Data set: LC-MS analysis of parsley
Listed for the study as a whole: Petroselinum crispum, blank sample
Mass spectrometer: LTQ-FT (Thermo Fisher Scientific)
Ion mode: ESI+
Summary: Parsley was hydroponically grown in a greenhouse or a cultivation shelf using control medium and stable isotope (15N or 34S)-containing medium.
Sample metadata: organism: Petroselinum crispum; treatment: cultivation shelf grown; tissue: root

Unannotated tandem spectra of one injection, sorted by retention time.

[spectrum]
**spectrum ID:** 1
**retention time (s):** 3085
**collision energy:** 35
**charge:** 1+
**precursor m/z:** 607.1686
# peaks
* 271.0993|100
* 475.1558|72
* 403.1499|3

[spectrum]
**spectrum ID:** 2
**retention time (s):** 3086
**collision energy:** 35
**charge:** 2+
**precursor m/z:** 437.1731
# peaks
* 362.9163|100
* 371.9916|49
* 308.0896|45
* 398.9186|44
* 428.2453|41
* 363.7865|36
* 427.4830|35
* 564.2624|30
* 565.3347|12
* 414.2384|11

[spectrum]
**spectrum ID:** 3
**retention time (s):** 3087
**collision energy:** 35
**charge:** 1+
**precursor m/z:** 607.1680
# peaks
* 271.0977|100
* 475.1459|75
* 403.1979|2

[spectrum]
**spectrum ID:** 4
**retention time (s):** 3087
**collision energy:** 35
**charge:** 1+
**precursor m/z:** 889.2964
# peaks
* 870.9234|100
* 760.5628|52
* 742.3126|46
* 709.2612|39
* 844.2975|37
* 759.7636|30
* 832.4919|28
* 864.5912|23
* 754.3393|21
* 271.2921|18

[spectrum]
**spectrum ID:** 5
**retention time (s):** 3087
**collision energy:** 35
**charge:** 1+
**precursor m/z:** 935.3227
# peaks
* 271.1644|100
* 889.3144|86
* 433.1844|67
* 787.3033|22
* 917.4881|14
* 691.3890|12
* 727.5402|12
* 806.3746|11
* 709.2917|11
* 415.1241|10

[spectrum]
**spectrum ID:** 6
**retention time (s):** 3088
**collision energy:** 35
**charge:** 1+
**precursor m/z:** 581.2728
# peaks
* 564.3104|100
* 521.3359|61
* 546.2885|7
* 504.3612|5
* 565.3963|4
* 535.4031|3

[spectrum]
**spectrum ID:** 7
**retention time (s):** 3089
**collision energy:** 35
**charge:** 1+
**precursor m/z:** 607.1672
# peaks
* 271.1100|100
* 475.1284|73
* 403.2375|3

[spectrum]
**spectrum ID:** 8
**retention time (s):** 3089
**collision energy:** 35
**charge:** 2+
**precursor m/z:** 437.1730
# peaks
* 362.9098|100
* 427.4448|55
* 398.9126|55
* 371.8901|53
* 308.1627|48
* 414.4607|43
* 363.7201|42
* 428.2179|42
* 564.2677|32
* 565.2612|17

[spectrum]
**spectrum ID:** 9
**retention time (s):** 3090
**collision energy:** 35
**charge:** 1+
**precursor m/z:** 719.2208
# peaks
* 271.0842|100
* 433.1385|53
* 557.2641|9

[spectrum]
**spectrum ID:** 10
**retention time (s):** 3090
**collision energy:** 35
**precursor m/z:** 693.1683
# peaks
* 271.0792|100
* 519.2048|35
* 607.1033|16
* 675.3177|5
* 649.1833|5
* 445.2128|4
* 475.1759|3
* 433.2079|3
* 674.4310|2

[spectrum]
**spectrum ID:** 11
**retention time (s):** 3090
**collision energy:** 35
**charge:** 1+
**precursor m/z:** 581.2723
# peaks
* 564.2945|100
* 521.3205|59
* 504.3850|7
* 546.3751|6
* 565.3128|3
* 426.2878|2
* 535.3932|2

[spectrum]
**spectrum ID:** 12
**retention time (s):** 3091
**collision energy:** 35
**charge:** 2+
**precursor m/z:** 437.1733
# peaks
* 362.8727|100
* 427.4174|90
* 414.4485|80
* 398.9158|75
* 371.8596|58
* 308.1370|52
* 428.3492|45
* 363.7549|43
* 564.3085|37
* 565.2575|19

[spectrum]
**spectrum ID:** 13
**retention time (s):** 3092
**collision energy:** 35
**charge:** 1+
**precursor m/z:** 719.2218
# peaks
* 271.0637|100
* 433.1042|52
* 557.2545|8

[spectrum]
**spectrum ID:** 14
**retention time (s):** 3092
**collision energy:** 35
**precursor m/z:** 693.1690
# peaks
* 271.0628|100
* 519.1574|41
* 607.1146|18
* 475.2717|4
* 674.6564|4
* 675.4532|4
* 445.3146|3
* 433.1607|2

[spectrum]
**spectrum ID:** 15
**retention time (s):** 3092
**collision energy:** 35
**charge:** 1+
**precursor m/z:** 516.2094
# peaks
* 498.4573|100
* 472.3275|27
* 497.8515|22
* 499.3106|20
* 325.2122|14
* 442.1929|11
* 290.1588|10
* 408.3411|10
* 428.1157|10
* 443.4431|9

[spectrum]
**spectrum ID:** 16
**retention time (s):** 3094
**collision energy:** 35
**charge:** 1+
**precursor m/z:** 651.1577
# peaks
* 271.0970|100
* 519.1611|65
* 565.1757|6
* 433.1758|5
* 475.2740|3
* 403.2327|2

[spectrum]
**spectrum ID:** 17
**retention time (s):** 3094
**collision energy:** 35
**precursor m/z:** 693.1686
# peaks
* 271.0845|100
* 519.1583|37
* 607.1605|16
* 675.2726|6
* 475.2184|4
* 433.2239|4
* 445.3329|3
* 649.0499|2

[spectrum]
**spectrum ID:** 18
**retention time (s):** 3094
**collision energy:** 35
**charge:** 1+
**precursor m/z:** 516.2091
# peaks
* 498.3135|100
* 499.4677|59
* 451.4830|57
* 205.1154|43
* 336.6599|42
* 383.8990|37
* 413.4794|36
* 474.2825|34
* 506.7635|27
* 436.2222|26

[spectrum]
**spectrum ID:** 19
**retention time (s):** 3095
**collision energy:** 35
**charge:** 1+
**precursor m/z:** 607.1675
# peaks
* 271.1029|100
* 475.1542|65
* 476.1484|38
* 272.1637|32
* 403.2562|3

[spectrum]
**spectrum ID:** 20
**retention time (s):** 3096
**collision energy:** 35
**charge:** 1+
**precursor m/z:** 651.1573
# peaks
* 271.0919|100
* 519.1450|67
* 565.1976|6
* 433.1884|5
* 475.2101|3
* 403.2668|3

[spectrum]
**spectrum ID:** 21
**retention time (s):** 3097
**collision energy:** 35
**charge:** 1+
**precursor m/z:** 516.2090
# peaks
* 498.3649|100
* 474.1484|43
* 499.1676|38
* 479.1578|35
* 343.2927|33
* 451.5521|32
* 497.4173|30
* 506.9560|21
* 205.1923|21
* 442.3673|21

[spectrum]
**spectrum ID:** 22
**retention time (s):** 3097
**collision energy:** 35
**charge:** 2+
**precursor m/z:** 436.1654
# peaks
* 427.2720|100
* 414.2610|58
* 362.6671|40
* 371.7484|29
* 398.6915|25
* 397.8537|13
* 308.1522|13
* 564.2933|10
* 376.6908|9
* 349.8153|8

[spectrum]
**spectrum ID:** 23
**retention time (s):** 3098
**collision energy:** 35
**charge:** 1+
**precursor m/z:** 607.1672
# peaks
* 271.0633|100
* 475.1548|58
* 476.1351|55
* 272.1655|49
* 403.1866|3
* 404.2692|2

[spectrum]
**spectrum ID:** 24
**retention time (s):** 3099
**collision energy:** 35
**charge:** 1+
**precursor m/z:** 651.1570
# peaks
* 271.1230|100
* 519.1708|65
* 565.1735|6
* 433.1262|5
* 475.1644|4
* 403.2753|2

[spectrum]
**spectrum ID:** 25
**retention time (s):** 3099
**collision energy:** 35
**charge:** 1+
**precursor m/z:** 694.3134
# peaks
* 271.0944|100
* 519.1506|39
* 676.3774|30
* 360.1332|21
* 607.1600|18
* 516.3572|16
* 272.1262|16
* 351.2216|16
* 677.4877|13
* 565.4178|12

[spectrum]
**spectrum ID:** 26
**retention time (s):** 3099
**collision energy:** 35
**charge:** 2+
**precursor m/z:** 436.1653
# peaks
* 427.2525|100
* 414.2998|44
* 362.6763|35
* 371.6885|33
* 398.7206|26
* 308.1448|11
* 564.1970|9
* 397.8622|9
* 349.7834|7
* 418.3315|7

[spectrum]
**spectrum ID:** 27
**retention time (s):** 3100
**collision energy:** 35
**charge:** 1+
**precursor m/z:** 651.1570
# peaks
* 271.0845|100
* 519.2093|63
* 520.2558|22
* 272.1041|21
* 565.1155|6
* 433.1274|4
* 475.2075|3
* 403.2579|3
* 378.2296|3
* 566.0805|2

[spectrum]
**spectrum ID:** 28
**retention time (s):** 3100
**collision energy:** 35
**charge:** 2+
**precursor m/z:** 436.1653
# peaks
* 427.3502|100
* 414.3365|40
* 362.8274|33
* 371.8179|26
* 398.8478|24
* 308.1849|11
* 564.2753|10
* 376.6067|5
* 349.7264|4
* 418.5140|4

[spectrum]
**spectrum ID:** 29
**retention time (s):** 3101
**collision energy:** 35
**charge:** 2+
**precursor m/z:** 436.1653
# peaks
* 427.2254|100
* 414.2737|35
* 362.7144|34
* 371.6618|28
* 398.7063|22
* 308.2165|7
* 376.7473|6
* 564.3379|6
* 418.3459|6
* 349.7316|5

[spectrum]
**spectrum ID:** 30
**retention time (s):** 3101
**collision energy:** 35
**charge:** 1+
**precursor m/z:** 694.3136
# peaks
* 271.0975|100
* 519.1491|38
* 676.4010|34
* 360.1667|25
* 516.3785|25
* 548.2065|18
* 351.2122|18
* 607.2484|18
* 677.4892|18
* 272.1123|16

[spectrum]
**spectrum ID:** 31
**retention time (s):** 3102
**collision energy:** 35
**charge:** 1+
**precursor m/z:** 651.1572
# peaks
* 271.0749|100
* 519.1353|68
* 520.1462|17
* 272.0859|16
* 565.1068|7
* 433.1215|5
* 475.1426|3
* 403.2600|2
* 378.2904|2

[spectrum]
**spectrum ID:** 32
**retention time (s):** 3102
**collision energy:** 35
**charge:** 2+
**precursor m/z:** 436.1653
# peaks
* 427.3760|100
* 362.8493|30
* 371.8244|28
* 414.2387|25
* 398.7283|19
* 308.2313|11
* 564.2835|8
* 414.9203|5
* 418.4413|5
* 349.7446|4

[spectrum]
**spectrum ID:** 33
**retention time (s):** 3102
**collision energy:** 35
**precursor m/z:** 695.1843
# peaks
* 315.1492|100
* 563.2193|41
* 676.4420|13
* 360.2181|11
* 677.3929|10
* 516.3449|9
* 351.2395|9
* 271.1222|8
* 609.1571|8
* 299.1520|7

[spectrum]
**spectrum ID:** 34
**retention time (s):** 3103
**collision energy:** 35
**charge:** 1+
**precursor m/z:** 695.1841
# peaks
* 315.1980|100
* 563.1490|41
* 609.2261|8
* 676.5193|8
* 360.2207|7
* 299.0760|6
* 519.2230|5
* 677.4047|5
* 477.1097|5
* 516.3734|4

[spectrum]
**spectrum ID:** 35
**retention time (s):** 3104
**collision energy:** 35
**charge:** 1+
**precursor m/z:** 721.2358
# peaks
* 271.1533|100
* 433.1042|44
* 559.2141|9
* 272.1817|5
* 434.1938|3

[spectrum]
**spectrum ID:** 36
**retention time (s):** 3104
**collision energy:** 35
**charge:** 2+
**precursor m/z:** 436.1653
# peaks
* 427.3767|100
* 371.8388|31
* 362.8224|28
* 398.8401|24
* 414.3796|21
* 308.2092|9
* 564.2426|7
* 389.8982|4
* 546.2838|4
* 565.3067|3

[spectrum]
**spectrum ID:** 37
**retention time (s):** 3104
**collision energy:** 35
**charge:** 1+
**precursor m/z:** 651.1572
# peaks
* 271.0984|100
* 519.1396|68
* 520.2136|17
* 272.1942|15
* 565.1315|7
* 433.1599|4
* 475.1334|4
* 378.2761|3
* 403.2910|2

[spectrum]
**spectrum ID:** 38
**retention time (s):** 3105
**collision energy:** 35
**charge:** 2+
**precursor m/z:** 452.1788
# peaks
* 387.7025|100
* 378.7347|35
* 414.7726|24
* 436.2512|18
* 443.2443|17
* 362.7095|12
* 371.7425|12
* 336.2267|11
* 308.1735|5
* 645.4158|5

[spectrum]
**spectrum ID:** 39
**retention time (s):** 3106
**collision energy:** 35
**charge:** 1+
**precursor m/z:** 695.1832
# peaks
* 315.1605|100
* 563.1197|42
* 609.1454|8
* 299.1377|7
* 477.1248|6
* 519.2631|5
* 677.3376|3

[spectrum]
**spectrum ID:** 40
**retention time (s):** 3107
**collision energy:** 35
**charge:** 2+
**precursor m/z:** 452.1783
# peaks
* 387.7474|100
* 378.7075|29
* 414.7129|26
* 436.2768|11
* 371.6980|9
* 336.1408|7
* 443.1719|7
* 362.9493|5
* 443.8372|4
* 645.3478|3

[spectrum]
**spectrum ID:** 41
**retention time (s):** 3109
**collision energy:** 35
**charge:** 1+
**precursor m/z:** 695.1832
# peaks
* 315.1840|100
* 563.1800|45
* 609.1196|9
* 316.1976|7
* 299.1950|6
* 477.1498|5
* 564.2044|4
* 519.1897|4
* 300.2698|2

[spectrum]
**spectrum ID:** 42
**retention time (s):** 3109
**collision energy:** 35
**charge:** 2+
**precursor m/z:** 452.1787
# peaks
* 387.7488|100
* 378.7811|21
* 414.7445|21
* 436.2603|9
* 443.4455|8
* 336.1494|7
* 645.2820|5
* 371.7004|4
* 388.3853|2
* 774.2252|2

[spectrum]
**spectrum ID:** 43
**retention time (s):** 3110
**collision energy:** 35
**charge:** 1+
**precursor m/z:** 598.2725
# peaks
* 425.0341|100
* 406.9363|61
* 388.9860|33
* 424.3995|21
* 230.9847|18
* 249.0589|17
* 580.3645|13
* 406.3317|9
* 579.3461|6
* 302.9564|6

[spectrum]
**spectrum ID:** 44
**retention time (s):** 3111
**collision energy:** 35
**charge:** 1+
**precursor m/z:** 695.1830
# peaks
* 315.1723|100
* 563.1252|46
* 609.1387|10
* 299.1754|6
* 316.2731|6
* 477.1530|5
* 519.1851|4
* 564.2064|4
* 300.2549|2

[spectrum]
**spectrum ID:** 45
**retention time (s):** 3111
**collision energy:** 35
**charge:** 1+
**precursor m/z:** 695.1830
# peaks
* 315.1641|100
* 316.1315|95
* 564.1757|52
* 317.1594|49
* 565.2077|48
* 563.1645|14
* 610.1122|11
* 611.2217|11
* 299.0871|7
* 300.1194|7

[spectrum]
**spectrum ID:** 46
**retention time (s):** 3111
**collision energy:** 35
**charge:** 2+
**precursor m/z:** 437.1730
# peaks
* 372.7692|100
* 363.8464|99
* 428.1077|37
* 299.7874|25
* 399.6624|18
* 321.2989|15
* 428.9052|6
* 308.1969|5
* 566.2866|4
* 400.3361|4

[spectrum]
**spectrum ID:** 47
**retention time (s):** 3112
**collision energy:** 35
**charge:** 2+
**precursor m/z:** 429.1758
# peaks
* 364.7009|100
* 355.8479|77
* 391.6935|30
* 364.0703|23
* 291.7422|16
* 581.3657|15
* 355.2404|13
* 420.5177|12
* 584.3409|11
* 327.2444|10

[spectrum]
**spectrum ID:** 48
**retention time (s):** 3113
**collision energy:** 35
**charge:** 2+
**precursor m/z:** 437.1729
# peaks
* 363.7494|100
* 372.6960|87
* 299.6747|29
* 428.3370|18
* 427.4278|16
* 321.1619|16
* 399.7561|15
* 371.8103|11
* 399.0865|7
* 362.8523|6

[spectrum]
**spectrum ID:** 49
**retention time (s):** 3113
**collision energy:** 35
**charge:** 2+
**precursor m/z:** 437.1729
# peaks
* 372.8091|100
* 363.8939|100
* 299.7372|27
* 428.3378|22
* 399.7887|21
* 321.3296|15
* 566.2475|4
* 308.1810|4
* 598.2599|2
* 568.2209|2

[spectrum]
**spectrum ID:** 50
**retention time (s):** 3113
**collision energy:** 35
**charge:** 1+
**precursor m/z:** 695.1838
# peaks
* 315.1391|100
* 316.1543|86
* 565.1804|48
* 564.2159|43
* 317.1588|40
* 563.3037|17
* 611.2325|11
* 610.1187|9
* 299.1022|8
* 300.2054|7

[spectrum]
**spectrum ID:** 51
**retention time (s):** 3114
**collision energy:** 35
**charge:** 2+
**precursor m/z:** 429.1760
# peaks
* 364.6783|100
* 355.7622|79
* 391.6257|38
* 354.8387|16
* 581.2922|14
* 363.8495|13
* 291.7171|12
* 584.3607|11
* 550.3686|11
* 420.5753|10

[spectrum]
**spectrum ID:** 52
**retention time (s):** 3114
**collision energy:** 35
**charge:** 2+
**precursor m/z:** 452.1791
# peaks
* 387.8120|100
* 378.8632|22
* 414.8135|22
* 443.4367|7
* 436.3874|5
* 336.1516|5
* 645.2913|3

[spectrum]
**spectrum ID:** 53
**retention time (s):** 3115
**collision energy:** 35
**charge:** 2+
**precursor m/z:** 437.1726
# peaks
* 363.7559|100
* 372.6920|93
* 299.5939|32
* 399.6244|23
* 321.1815|14
* 428.2507|10
* 427.4018|6
* 566.3491|5
* 308.1836|5
* 371.8396|4

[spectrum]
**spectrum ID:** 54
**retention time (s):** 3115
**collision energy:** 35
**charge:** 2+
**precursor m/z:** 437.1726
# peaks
* 363.8798|100
* 372.8259|95
* 299.7912|26
* 399.7198|15
* 321.3771|13
* 428.3709|12
* 566.2270|4
* 400.3685|4
* 308.3158|2
* 598.2355|2

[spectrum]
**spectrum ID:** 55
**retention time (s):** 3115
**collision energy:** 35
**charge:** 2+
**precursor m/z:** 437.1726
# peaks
* 372.8413|100
* 363.9366|93
* 299.8286|24
* 321.3609|13
* 399.6515|12
* 428.4750|9
* 400.3197|6
* 364.8905|4
* 373.7254|4
* 566.2164|3

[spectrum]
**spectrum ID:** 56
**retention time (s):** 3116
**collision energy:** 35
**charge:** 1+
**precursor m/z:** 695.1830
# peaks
* 315.1285|100
* 316.1345|96
* 564.1846|49
* 317.1852|47
* 565.1577|44
* 563.1620|13
* 611.2050|11
* 610.1221|10
* 299.0948|7
* 300.2118|7

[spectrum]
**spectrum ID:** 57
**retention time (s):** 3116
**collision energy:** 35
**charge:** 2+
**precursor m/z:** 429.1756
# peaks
* 355.5723|100
* 364.7256|83
* 364.1179|46
* 391.4974|39
* 291.6549|16
* 581.3619|14
* 356.2655|13
* 327.2158|12
* 584.3383|10
* 313.2311|9

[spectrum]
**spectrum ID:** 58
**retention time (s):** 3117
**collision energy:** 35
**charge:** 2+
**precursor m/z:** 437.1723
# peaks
* 363.7729|100
* 372.6739|87
* 299.6310|27
* 399.6558|18
* 321.1682|16
* 428.1198|9
* 566.3802|4
* 308.1873|3
* 428.7584|3
* 598.3067|2

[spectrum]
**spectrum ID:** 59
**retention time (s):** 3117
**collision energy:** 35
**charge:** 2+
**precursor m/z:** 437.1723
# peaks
* 372.8304|100
* 363.9302|96
* 299.8621|25
* 321.3725|14
* 399.6922|12
* 428.4726|8
* 400.2946|6
* 364.8024|5
* 373.7304|4
* 566.2787|3

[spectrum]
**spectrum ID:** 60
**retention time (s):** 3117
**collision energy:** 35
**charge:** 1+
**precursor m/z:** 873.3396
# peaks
* 744.2907|100
* 726.2836|88
* 615.2950|61
* 855.4159|44
* 597.3049|30
* 708.4330|7
* 837.4096|6
* 565.4203|5
* 854.4644|3
* 828.4047|3

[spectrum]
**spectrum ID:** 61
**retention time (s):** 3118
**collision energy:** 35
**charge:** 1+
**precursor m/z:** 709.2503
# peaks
* 691.4835|100
* 322.1964|46
* 437.2997|24
* 323.3461|22
* 690.3411|17
* 429.4848|15
* 452.7745|11
* 677.7594|11
* 562.6154|9
* 385.0452|9

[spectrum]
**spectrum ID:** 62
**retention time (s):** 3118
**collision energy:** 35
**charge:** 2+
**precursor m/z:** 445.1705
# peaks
* 436.2467|100
* 371.6633|97
* 380.6761|24
* 407.6765|10
* 564.2977|10
* 308.1120|10
* 435.4342|9
* 362.6741|6
* 372.3252|5
* 329.2761|5

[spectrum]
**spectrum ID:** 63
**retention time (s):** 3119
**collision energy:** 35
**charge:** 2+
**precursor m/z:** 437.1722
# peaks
* 372.8347|100
* 363.9801|99
* 299.8366|26
* 399.8576|18
* 321.4043|14
* 428.8691|5
* 428.2509|4
* 566.2635|3
* 308.3404|3
* 373.7948|2

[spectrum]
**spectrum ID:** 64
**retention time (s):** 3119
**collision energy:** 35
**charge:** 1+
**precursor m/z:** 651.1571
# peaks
* 271.0652|100
* 519.2169|68
* 378.3080|10
* 565.0996|6
* 433.1899|6
* 475.2447|4
* 403.2537|3

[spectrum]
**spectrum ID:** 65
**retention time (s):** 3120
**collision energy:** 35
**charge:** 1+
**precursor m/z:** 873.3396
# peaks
* 744.3000|100
* 726.3339|84
* 615.2974|57
* 855.3644|43
* 597.3249|29
* 708.3734|6
* 837.4704|5
* 828.3219|3
* 565.3827|3
* 669.3176|2

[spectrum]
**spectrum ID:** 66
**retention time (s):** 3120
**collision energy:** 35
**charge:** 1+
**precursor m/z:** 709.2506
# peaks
* 691.5042|100
* 322.2292|58
* 679.0765|31
* 690.2921|27
* 323.2354|20
* 673.2720|18
* 438.5280|18
* 340.3129|14
* 437.6570|14
* 206.9864|14

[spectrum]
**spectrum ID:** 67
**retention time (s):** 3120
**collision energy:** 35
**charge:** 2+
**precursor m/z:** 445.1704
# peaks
* 371.6950|100
* 436.3664|80
* 435.6680|18
* 380.6804|17
* 362.7805|10
* 407.9582|10
* 308.2599|7
* 329.1573|5
* 564.3432|5
* 307.4173|5

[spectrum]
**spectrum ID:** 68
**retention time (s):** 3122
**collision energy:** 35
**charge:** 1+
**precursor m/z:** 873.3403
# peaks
* 726.3036|100
* 744.4361|92
* 615.3023|72
* 855.5159|45
* 597.3271|36
* 743.7306|19
* 708.4229|7
* 837.3771|6
* 854.6672|6
* 798.3925|4

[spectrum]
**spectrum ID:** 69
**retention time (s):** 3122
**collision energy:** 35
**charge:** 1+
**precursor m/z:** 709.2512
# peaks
* 691.5067|100
* 679.1078|28
* 322.2331|26
* 690.3007|24
* 661.2070|18
* 655.3265|17
* 665.1511|17
* 643.1898|15
* 437.3175|15
* 323.2102|14

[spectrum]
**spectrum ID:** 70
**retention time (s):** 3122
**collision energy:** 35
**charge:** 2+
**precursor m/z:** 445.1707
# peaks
* 371.7310|100
* 436.2406|96
* 380.7252|25
* 407.7969|12
* 308.1686|11
* 435.4182|11
* 564.3609|10
* 362.7976|10
* 307.2426|7
* 379.9800|6

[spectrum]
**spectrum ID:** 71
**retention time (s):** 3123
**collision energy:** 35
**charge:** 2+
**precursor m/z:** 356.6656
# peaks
* 292.1376|100
* 348.1150|76
* 283.2372|54
* 319.1565|53
* 129.9661|30
* 219.0743|27
* 554.3046|20
* 437.2800|17
* 566.3423|16
* 240.6208|14

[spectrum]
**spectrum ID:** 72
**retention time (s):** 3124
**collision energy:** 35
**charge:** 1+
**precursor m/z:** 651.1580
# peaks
* 271.0973|100
* 519.1458|61
* 378.2699|8
* 565.1863|6
* 433.1373|5
* 475.1208|4
* 403.2573|2

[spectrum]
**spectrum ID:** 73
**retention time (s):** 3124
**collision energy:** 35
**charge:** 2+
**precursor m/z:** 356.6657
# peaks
* 292.1576|100
* 348.1934|75
* 283.2430|48
* 319.1974|38
* 129.9993|29
* 554.2419|23
* 219.1055|20
* 240.6411|14
* 566.3846|13
* 437.2085|12

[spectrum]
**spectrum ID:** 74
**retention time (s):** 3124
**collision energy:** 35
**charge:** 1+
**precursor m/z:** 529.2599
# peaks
* 511.2745|100
* 471.3267|91
* 261.2293|14
* 251.1400|8
* 408.3384|7
* 249.0255|7
* 400.1660|7
* 464.7597|6
* 487.2589|3
* 325.2257|3

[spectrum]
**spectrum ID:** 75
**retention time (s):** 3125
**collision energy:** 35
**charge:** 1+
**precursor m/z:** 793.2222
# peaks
* 519.1531|100
* 271.0703|76
* 433.0882|8
* 545.2562|5
* 475.2491|3
* 774.3105|3
* 775.3346|3
* 707.1528|3

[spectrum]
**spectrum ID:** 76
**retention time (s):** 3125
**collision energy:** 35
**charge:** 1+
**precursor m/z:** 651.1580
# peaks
* 271.0760|100
* 519.1384|67
* 520.1580|16
* 272.1938|16
* 378.2410|11
* 565.0923|7
* 433.0667|4
* 475.1463|4
* 403.1512|3
* 379.3366|2

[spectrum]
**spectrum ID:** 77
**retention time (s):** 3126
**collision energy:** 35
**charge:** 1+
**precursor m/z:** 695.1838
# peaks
* 315.1506|100
* 563.1439|48
* 609.2258|7
* 299.1372|6
* 477.2231|4
* 519.1551|3

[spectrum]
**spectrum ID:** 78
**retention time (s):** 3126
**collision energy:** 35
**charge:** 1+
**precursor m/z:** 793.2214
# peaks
* 519.2339|100
* 271.0791|79
* 433.0974|11
* 545.3005|6
* 475.1486|4
* 707.2556|3
* 775.2998|2
* 313.1470|2

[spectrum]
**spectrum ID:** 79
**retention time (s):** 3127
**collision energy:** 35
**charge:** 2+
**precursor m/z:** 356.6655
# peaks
* 292.3574|100
* 348.4704|68
* 283.3367|31
* 130.0194|28
* 319.0695|24
* 338.2956|21
* 437.3152|17
* 347.4349|14
* 566.3770|14
* 319.7644|13

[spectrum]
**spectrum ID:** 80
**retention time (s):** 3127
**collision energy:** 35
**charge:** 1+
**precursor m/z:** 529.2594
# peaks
* 471.3369|100
* 511.4614|77
* 261.2957|20
* 510.8384|11
* 249.1500|7
* 465.3121|6
* 400.2042|5
* 382.2908|5
* 456.1271|5
* 485.4060|4

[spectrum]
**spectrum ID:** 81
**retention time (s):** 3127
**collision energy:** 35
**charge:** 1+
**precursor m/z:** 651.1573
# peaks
* 271.0822|100
* 519.1461|71
* 520.2274|23
* 272.1508|20
* 378.2610|11
* 565.1389|6
* 433.0999|5
* 475.1647|4
* 379.3140|3
* 566.2288|3

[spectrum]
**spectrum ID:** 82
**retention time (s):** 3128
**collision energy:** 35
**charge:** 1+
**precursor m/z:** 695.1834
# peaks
* 315.1292|100
* 563.1054|54
* 299.1137|7
* 609.1553|7
* 477.1160|4
* 519.1265|4
* 447.2940|3

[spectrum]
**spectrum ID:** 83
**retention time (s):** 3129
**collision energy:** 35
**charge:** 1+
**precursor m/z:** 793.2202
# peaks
* 519.1490|100
* 271.1123|73
* 433.1149|9
* 545.2125|5
* 475.1462|4
* 707.2109|3
* 775.1844|3

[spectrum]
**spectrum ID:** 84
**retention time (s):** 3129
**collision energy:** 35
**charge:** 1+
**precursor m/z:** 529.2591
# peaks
* 511.3549|100
* 471.3753|95
* 261.2357|20
* 382.3583|10
* 464.9724|8
* 520.3225|6
* 485.2823|5
* 249.0657|3
* 493.2015|3
* 390.2852|3

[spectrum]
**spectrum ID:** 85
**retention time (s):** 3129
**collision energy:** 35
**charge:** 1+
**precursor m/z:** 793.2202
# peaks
* 519.1535|100
* 271.0997|68
* 433.1719|8
* 520.2174|7
* 545.2231|5
* 475.2172|4
* 272.1857|3
* 707.1426|2
* 501.2150|2
* 775.2528|2

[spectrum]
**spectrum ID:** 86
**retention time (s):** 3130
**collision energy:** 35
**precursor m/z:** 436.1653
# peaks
* 427.2774|100
* 371.7775|27
* 362.6586|22
* 398.7764|14
* 418.3920|8
* 308.2630|6
* 417.2859|5
* 260.2545|5
* 370.8272|4
* 376.2095|4

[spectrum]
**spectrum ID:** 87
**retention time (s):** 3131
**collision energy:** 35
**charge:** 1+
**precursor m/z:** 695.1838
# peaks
* 315.1390|100
* 563.1476|55
* 299.1071|7
* 609.1974|6
* 477.1154|4
* 519.2894|3
* 447.2464|2
* 677.4035|2

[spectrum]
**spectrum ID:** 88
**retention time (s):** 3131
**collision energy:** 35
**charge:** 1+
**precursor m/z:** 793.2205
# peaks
* 519.1787|100
* 271.0940|68
* 433.1412|8
* 520.1859|6
* 545.2540|4
* 475.2876|4
* 707.1450|3
* 272.2301|3
* 775.2979|2

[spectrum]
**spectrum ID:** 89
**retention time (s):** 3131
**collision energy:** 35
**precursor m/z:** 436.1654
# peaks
* 427.2780|100
* 362.7407|23
* 371.6913|19
* 418.4221|6
* 308.1855|5
* 389.7502|4
* 417.2876|3

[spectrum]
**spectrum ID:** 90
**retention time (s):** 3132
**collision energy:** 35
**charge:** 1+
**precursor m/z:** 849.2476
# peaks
* 519.1640|100
* 831.2698|50
* 271.1843|35
* 787.2696|21
* 830.6113|17
* 565.2393|7
* 583.1669|7
* 433.1603|6
* 813.3919|4
* 812.7272|4

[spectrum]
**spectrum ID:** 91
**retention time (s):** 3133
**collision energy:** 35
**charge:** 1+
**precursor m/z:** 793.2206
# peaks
* 519.1769|100
* 271.1260|66
* 433.1978|9
* 520.2364|5
* 545.2773|5
* 475.1854|3
* 272.1631|3
* 707.1877|3
* 775.2073|2

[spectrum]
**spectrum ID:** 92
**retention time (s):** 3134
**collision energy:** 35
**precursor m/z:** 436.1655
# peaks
* 427.1962|100
* 362.6686|25
* 398.6864|15
* 418.4399|5
* 308.1798|5
* 389.6718|5
* 427.8006|4
* 397.6962|4
* 417.2849|3
* 363.3108|3

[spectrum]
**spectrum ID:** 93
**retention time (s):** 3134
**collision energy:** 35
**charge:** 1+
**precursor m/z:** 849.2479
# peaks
* 519.2114|100
* 831.2011|50
* 271.1475|44
* 787.1929|23
* 565.3309|12
* 830.5724|11
* 583.1908|7
* 813.2335|7
* 433.1754|5
* 561.3659|2

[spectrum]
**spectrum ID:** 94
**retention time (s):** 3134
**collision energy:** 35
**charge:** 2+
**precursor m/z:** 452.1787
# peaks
* 387.6886|100
* 436.2523|76
* 378.5916|39
* 414.7220|26
* 371.7464|21
* 308.0959|17
* 596.3072|12
* 442.9073|11
* 336.1907|10
* 564.3207|6

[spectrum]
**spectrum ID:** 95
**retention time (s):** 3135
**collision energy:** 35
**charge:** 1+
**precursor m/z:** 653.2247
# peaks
* 271.0777|100
* 520.1551|83
* 272.0995|83
* 521.1654|73
* 273.1696|39
* 519.1482|27
* 379.2218|23
* 635.3730|20
* 323.2511|10
* 378.2042|10

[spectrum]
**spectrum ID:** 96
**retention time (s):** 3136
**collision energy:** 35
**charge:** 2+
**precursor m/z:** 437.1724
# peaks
* 363.8472|100
* 372.7687|71
* 428.2344|18
* 299.6075|16
* 399.7634|14
* 321.1592|9
* 308.1533|7
* 566.2315|4
* 300.2172|4
* 321.7899|3

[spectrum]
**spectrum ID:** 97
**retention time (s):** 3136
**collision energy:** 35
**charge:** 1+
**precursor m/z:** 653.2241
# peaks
* 271.0733|100
* 272.1411|94
* 520.1855|88
* 521.1457|62
* 273.1599|30
* 519.0995|26
* 635.3840|14
* 379.2181|11
* 323.1348|11
* 567.1818|9

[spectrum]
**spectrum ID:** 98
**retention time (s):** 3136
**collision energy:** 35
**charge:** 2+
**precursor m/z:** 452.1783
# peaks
* 387.7383|100
* 436.2188|69
* 378.7404|49
* 414.8248|24
* 371.7193|17
* 308.2625|13
* 336.2059|12
* 443.0010|10
* 596.3151|9
* 564.2119|6

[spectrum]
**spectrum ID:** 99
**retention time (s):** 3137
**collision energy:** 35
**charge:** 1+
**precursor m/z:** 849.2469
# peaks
* 519.2103|100
* 831.3245|61
* 271.1021|44
* 787.2853|26
* 565.3113|9
* 583.1052|9
* 813.2524|6
* 830.4666|5
* 433.1077|4
* 547.3460|3

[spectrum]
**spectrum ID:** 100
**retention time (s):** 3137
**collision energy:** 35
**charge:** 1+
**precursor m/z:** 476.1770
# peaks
* 211.0628|100
* 458.4499|49
* 410.3193|18
* 413.3153|14
* 438.0872|14
* 453.0289|14
* 459.2449|13
* 154.9561|11
* 382.8946|11
* 422.9438|11
